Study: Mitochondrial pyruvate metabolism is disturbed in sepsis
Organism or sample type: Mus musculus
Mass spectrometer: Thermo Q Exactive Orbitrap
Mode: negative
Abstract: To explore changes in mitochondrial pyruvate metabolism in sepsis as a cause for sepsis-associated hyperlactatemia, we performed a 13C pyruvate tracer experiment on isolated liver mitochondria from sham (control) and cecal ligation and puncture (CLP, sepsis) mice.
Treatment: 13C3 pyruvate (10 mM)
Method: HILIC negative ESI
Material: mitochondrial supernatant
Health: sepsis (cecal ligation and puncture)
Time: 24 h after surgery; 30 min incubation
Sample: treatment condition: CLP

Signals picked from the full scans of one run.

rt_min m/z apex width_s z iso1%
21.44 244.118 1.3e6 30 1 14
21.45 269.113 7.0e5 22 - -
21.45 209.137 3.8e5 41 - -
21.45 386.253 3.2e5 44 - -
21.46 147.030 8.0e5 20 - -
21.47 215.111 3.3e5 21 - -
21.47 287.168 3.1e5 90 - -
21.47 313.248 3.1e5 24 - -
21.52 214.108 2.5e6 37 - -
21.54 130.087 6.3e5 84 - -
21.54 371.290 3.5e5 28 - -
21.59 174.077 6.6e5 19 - -
21.60 298.237 7.2e5 24 - -
21.63 298.128 7.5e5 56 - -
21.64 173.082 3.1e6 26 1 10
21.67 265.130 4.2e5 17 - -
21.74 128.108 2.0e6 24 - -
21.74 422.202 4.9e5 16 - -
21.74 294.131 3.9e5 17 - -
21.75 216.124 1.4e6 19 1 11
21.75 257.150 4.2e5 50 - -
21.75 268.227 3.8e5 22 - -
21.78 395.148 7.7e5 54 - -
21.78 172.106 5.3e5 31 - -
21.80 242.103 8.5e5 67 - -
21.80 464.104 7.2e5 47 - -
21.81 171.103 5.7e6 38 - -
21.81 184.098 4.9e6 21 1 10
21.81 317.206 5.3e5 32 - -
21.81 255.072 4.2e5 76 - -
21.81 241.108 3.0e5 9 - -
21.82 441.296 5.7e5 15 - -
21.82 297.217 4.0e5 30 - -
21.85 153.056 2.1e6 101 1 10
21.85 289.184 2.0e6 34 - -
21.85 274.165 1.9e6 31 - -
21.85 230.139 1.4e6 23 - -
21.85 264.136 8.4e5 30 1 14
21.88 192.139 1.8e6 25 1 14
21.90 388.269 3.9e5 31 - -
21.96 280.154 9.7e5 34 - -
21.98 194.118 7.7e5 28 - -
21.99 211.097 5.9e5 34 - -
21.99 250.119 5.2e5 23 - -
22.00 240.069 4.2e5 15 - -
22.01 241.108 3.2e5 13 - -
22.10 337.284 5.1e5 81 - -
22.12 316.175 5.2e5 89 - -
22.12 232.155 3.4e5 35 - -
22.12 273.189 1.0e6 21 - -
22.15 272.186 6.1e6 25 - -
22.16 273.181 6.3e5 24 - -
22.16 325.248 5.9e5 42 - -
22.17 158.119 6.8e6 106 1 9
22.17 284.222 4.7e6 27 1 17
22.17 230.103 4.3e6 18 1 10
22.17 199.097 9.0e5 30 - -
22.17 236.092 4.6e5 27 - -
22.18 168.139 2.3e6 16 - -
22.18 125.061 2.0e6 53 - -
22.18 314.232 3.7e5 21 - -
22.18 213.169 3.6e5 31 - -
22.18 241.108 3.1e5 10 - -
22.18 260.186 3.0e5 48 - -
22.23 529.422 3.1e5 26 - -
22.24 269.121 5.4e5 25 - -
22.25 185.082 3.2e6 55 1 9
22.25 227.176 1.5e6 32 1 13
22.25 510.329 4.7e5 20 - -
22.26 174.113 1.3e6 40 - -
22.26 302.260 5.6e5 21 - -
22.26 220.097 3.5e5 69 - -
22.28 286.238 2.3e6 32 1 18
22.29 196.061 4.4e6 16 1 11
22.29 268.118 3.9e6 50 - -
22.29 154.124 8.7e5 23 - -
22.29 171.150 3.4e5 23 - -
22.30 224.129 5.0e6 55 1 13
22.31 201.124 1.6e6 20 - -
22.31 192.103 3.8e5 82 - -
22.32 226.108 1.8e6 60 - -
22.32 231.171 5.1e5 25 - -
22.38 241.127 7.1e5 56 - -
22.38 401.337 3.4e5 38 - -
22.39 255.134 7.6e5 14 - -
22.39 271.165 5.2e5 42 - -
22.40 142.087 4.3e6 27 - -
22.40 168.989 1.1e6 14 - -
22.40 286.128 8.6e5 89 - -
22.44 240.124 5.4e6 83 - -
22.44 143.091 3.4e5 23 - -
22.45 237.160 1.0e6 20 - -
22.46 212.979 5.9e5 14 - -
22.46 319.141 5.3e5 15 - -
22.47 214.127 3.5e5 19 - -
22.49 352.156 1.2e6 105 - -
22.49 357.274 3.6e5 35 - -
22.50 213.124 3.2e6 17 - -
22.50 283.118 1.1e6 17 - -
22.50 254.085 8.9e5 20 - -
